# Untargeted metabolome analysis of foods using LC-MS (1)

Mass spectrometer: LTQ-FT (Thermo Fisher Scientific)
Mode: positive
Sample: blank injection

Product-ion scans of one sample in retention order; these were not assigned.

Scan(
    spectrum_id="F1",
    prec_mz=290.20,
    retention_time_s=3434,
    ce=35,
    peaks=[(133.02, 14), (154.38, 4), (178.75, 9), (195.06, 13), (226.77, 7), (232.92, 22), (240.93, 13), (246.38, 20), (249.21, 13), (255.03, 17), (258.46, 23), (261.32, 6), (263.27, 14), (272.31, 100), (273.10, 98)]
)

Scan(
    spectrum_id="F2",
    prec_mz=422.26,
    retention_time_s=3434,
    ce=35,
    peaks=[(137.10, 12), (154.81, 15), (178.81, 31), (247.16, 19), (335.57, 19), (337.06, 35), (376.26, 15), (377.29, 62), (386.23, 23), (386.84, 21), (403.93, 100), (405.29, 53)]
)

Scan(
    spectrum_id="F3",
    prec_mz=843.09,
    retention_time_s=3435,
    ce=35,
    peaks=[(475.24, 55), (495.56, 13), (798.34, 100)]
)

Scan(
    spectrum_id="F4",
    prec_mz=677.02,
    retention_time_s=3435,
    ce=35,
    peaks=[(230.04, 29), (356.69, 35), (631.14, 57), (639.07, 90), (653.29, 100)]
)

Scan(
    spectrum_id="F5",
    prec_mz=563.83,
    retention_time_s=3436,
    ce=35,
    peaks=[(255.01, 100), (271.26, 35), (308.92, 32), (383.16, 41), (475.25, 13), (506.35, 34), (517.43, 34)]
)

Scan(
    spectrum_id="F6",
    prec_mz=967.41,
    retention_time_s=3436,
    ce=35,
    peaks=[(908.94, 100)]
)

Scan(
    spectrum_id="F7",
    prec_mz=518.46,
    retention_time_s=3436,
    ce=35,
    peaks=[(233.79, 61), (357.13, 19), (437.38, 100), (475.11, 10)]
)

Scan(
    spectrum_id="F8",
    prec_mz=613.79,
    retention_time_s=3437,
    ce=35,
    peaks=[(223.19, 24), (265.17, 22), (363.19, 55), (399.38, 27), (423.39, 100), (430.11, 15), (455.40, 31), (473.25, 44), (476.10, 16), (511.32, 53), (540.19, 43), (559.29, 13), (561.31, 15), (566.77, 28), (567.53, 19), (568.52, 31), (575.26, 44), (595.12, 44), (597.25, 54)]
)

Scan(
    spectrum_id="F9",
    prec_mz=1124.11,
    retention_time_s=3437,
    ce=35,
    peaks=[(748.27, 15), (943.24, 58), (992.01, 100)]
)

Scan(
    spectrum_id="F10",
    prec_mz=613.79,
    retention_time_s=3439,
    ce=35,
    peaks=[(313.92, 100), (352.88, 72), (388.07, 76), (399.37, 47), (530.46, 87), (539.02, 81), (570.76, 91)]
)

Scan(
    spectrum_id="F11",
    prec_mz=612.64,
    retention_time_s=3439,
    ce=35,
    peaks=[(307.16, 23), (316.70, 74), (390.42, 100), (420.80, 74), (488.76, 27), (500.18, 92), (506.39, 56), (510.47, 52), (551.44, 15), (575.31, 74)]
)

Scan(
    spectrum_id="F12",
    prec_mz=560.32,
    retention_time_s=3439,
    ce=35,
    peaks=[(326.89, 25), (543.63, 100), (544.67, 28)]
)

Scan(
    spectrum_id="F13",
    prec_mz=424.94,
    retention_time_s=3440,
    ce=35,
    peaks=[(192.97, 53), (233.07, 20), (281.32, 68), (297.46, 91), (318.11, 20), (337.62, 40), (339.41, 46), (341.19, 98), (380.09, 46), (387.95, 16), (397.35, 54), (407.05, 100)]
)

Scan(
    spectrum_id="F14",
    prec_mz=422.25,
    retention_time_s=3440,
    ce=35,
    peaks=[(182.22, 39), (207.10, 31), (223.39, 44), (257.26, 46), (261.13, 19), (262.27, 22), (264.11, 30), (265.46, 62), (271.43, 23), (279.45, 25), (285.15, 25), (319.44, 91), (325.08, 13), (337.08, 100), (351.28, 28), (353.25, 46), (355.06, 68), (361.42, 13), (365.15, 18), (368.28, 33), (369.18, 32), (387.49, 15), (391.05, 37), (404.32, 99), (404.94, 53)]
)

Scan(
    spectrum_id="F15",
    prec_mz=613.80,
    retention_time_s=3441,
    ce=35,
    peaks=[(176.78, 48), (455.42, 22), (485.04, 17), (551.14, 91), (567.49, 34), (595.74, 100)]
)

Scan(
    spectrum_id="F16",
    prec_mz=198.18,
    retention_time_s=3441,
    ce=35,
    peaks=[(68.92, 26), (71.10, 27), (72.02, 12), (78.93, 37), (81.09, 12), (82.11, 60), (83.04, 100), (86.12, 24), (91.01, 6), (92.83, 11), (95.26, 52), (96.86, 78), (105.07, 7), (106.89, 66), (110.85, 69), (114.21, 51), (116.03, 4), (120.92, 52), (124.20, 16), (125.26, 8), (128.02, 5), (135.05, 19), (138.46, 34), (140.12, 8), (142.15, 9), (162.10, 14), (163.25, 10), (171.06, 9), (177.62, 5), (180.17, 51)]
)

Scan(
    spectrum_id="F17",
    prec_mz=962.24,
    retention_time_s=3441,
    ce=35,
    peaks=[(338.04, 42), (762.35, 58), (876.05, 100)]
)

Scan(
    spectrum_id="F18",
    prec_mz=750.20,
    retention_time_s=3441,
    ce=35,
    peaks=[(218.17, 76), (628.06, 100)]
)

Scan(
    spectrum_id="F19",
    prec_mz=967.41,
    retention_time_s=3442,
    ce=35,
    peaks=[(723.16, 100)]
)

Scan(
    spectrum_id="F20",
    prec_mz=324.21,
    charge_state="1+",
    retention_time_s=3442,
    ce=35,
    peaks=[(268.23, 100)]
)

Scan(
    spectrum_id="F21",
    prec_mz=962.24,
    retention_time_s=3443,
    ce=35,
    peaks=[(376.58, 100), (766.92, 55)]
)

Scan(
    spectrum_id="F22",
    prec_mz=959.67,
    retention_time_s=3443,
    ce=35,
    peaks=[(466.11, 33), (743.22, 19), (916.06, 100), (928.47, 18)]
)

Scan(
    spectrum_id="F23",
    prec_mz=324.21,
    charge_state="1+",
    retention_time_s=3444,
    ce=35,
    peaks=[(268.16, 100)]
)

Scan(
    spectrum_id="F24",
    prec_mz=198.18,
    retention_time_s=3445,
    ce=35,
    peaks=[(58.14, 9), (66.95, 29), (69.04, 18), (70.82, 3), (76.96, 9), (79.01, 15), (80.95, 5), (82.96, 100), (91.11, 17), (93.05, 22), (95.03, 51), (95.96, 7), (96.93, 48), (100.00, 34), (105.98, 5), (107.08, 52), (109.90, 6), (111.05, 21), (114.09, 29), (120.95, 51), (122.10, 11), (124.02, 28), (124.63, 4), (128.19, 52), (135.12, 23), (139.15, 11), (156.75, 38), (167.85, 18), (170.15, 18), (180.06, 73), (181.31, 15), (198.25, 28)]
)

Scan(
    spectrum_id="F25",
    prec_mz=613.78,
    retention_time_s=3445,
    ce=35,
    peaks=[(267.37, 19), (272.56, 80), (433.33, 47), (442.25, 31), (469.44, 38), (473.14, 52), (525.13, 27), (536.27, 100), (561.10, 24), (567.17, 53), (570.27, 70), (575.83, 22), (577.10, 22), (594.98, 82)]
)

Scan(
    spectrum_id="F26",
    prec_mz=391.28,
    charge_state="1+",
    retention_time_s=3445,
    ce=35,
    peaks=[(126.98, 22), (128.87, 27), (141.11, 15), (148.94, 34), (150.03, 100), (164.98, 22), (166.93, 15), (167.89, 63), (168.85, 11), (185.17, 14), (189.13, 14), (190.07, 31), (193.08, 46), (234.07, 17), (234.81, 14), (238.82, 20), (260.66, 27), (261.27, 26), (261.95, 23), (272.62, 19), (279.56, 80), (280.29, 6), (283.53, 21), (305.33, 9), (306.13, 54), (325.26, 35), (332.17, 20), (335.29, 23), (342.33, 58), (343.34, 38), (346.84, 48), (357.46, 27), (361.02, 11), (374.76, 22), (383.08, 36)]
)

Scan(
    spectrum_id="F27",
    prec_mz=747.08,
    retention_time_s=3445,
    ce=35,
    peaks=[(322.45, 100), (651.30, 45), (682.73, 44)]
)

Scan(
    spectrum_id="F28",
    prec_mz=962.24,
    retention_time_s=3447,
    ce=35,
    peaks=[(915.74, 46), (921.06, 97), (943.64, 100)]
)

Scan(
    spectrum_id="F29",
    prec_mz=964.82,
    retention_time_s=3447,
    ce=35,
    peaks=[(928.57, 100), (946.23, 88)]
)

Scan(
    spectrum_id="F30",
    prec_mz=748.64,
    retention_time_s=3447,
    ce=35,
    peaks=[(240.88, 100), (617.84, 47), (663.26, 39), (674.91, 82)]
)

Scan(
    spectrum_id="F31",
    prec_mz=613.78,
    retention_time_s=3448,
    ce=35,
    peaks=[(315.03, 49), (315.81, 43), (323.45, 46), (331.46, 28), (415.10, 100), (473.12, 39), (532.75, 61), (535.07, 64), (555.44, 44), (613.55, 53)]
)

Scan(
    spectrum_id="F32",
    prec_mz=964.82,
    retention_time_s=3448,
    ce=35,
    peaks=[(910.69, 34), (917.14, 11), (946.74, 100)]
)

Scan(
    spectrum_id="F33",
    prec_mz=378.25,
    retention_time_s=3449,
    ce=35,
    peaks=[(136.96, 8), (144.73, 11), (159.18, 5), (164.91, 20), (167.02, 5), (185.03, 11), (193.25, 12), (216.91, 3), (223.09, 5), (247.31, 13), (288.82, 7), (315.13, 12), (329.19, 10), (334.49, 11), (337.57, 14), (343.11, 100), (346.79, 8), (349.75, 18), (357.57, 18), (360.19, 16), (361.02, 27)]
)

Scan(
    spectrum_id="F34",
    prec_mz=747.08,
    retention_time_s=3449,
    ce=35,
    peaks=[(271.00, 21), (281.42, 18), (536.83, 37), (570.18, 39), (648.96, 35), (686.08, 100), (703.42, 62), (728.07, 33), (729.33, 14)]
)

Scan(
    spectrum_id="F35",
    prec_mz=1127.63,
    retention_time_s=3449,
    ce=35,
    peaks=[(789.91, 100)]
)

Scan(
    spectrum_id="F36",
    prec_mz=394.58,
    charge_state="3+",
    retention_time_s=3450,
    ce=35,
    peaks=[(110.90, 3), (123.06, 3), (149.87, 2), (153.29, 3), (158.95, 4), (162.62, 2), (219.22, 2), (225.11, 9), (237.12, 10), (250.95, 5), (267.49, 3), (275.10, 3), (297.62, 3), (301.65, 3), (306.22, 3), (307.17, 6), (309.24, 3), (323.06, 3), (331.39, 6), (335.18, 7), (337.46, 4), (345.26, 4), (349.47, 4), (358.75, 3), (363.31, 4), (377.20, 100), (848.51, 4)]
)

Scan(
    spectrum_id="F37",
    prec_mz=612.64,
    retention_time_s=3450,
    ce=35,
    peaks=[(567.66, 22), (583.40, 55), (591.33, 25), (593.12, 100), (594.89, 16)]
)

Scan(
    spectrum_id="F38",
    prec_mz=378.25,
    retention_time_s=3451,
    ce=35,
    peaks=[(139.36, 14), (143.07, 14), (155.24, 11), (162.98, 10), (165.09, 31), (173.32, 29), (174.80, 10), (195.09, 36), (229.14, 13), (289.17, 53), (291.63, 28), (293.38, 22), (301.21, 11), (307.34, 12), (337.15, 19), (346.63, 35), (360.25, 29), (361.09, 100), (366.63, 12)]
)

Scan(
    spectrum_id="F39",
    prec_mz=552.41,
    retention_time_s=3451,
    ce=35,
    peaks=[(428.43, 21), (456.06, 100)]
)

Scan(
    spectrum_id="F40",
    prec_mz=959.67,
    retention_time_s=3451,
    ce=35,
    peaks=[(284.32, 100)]
)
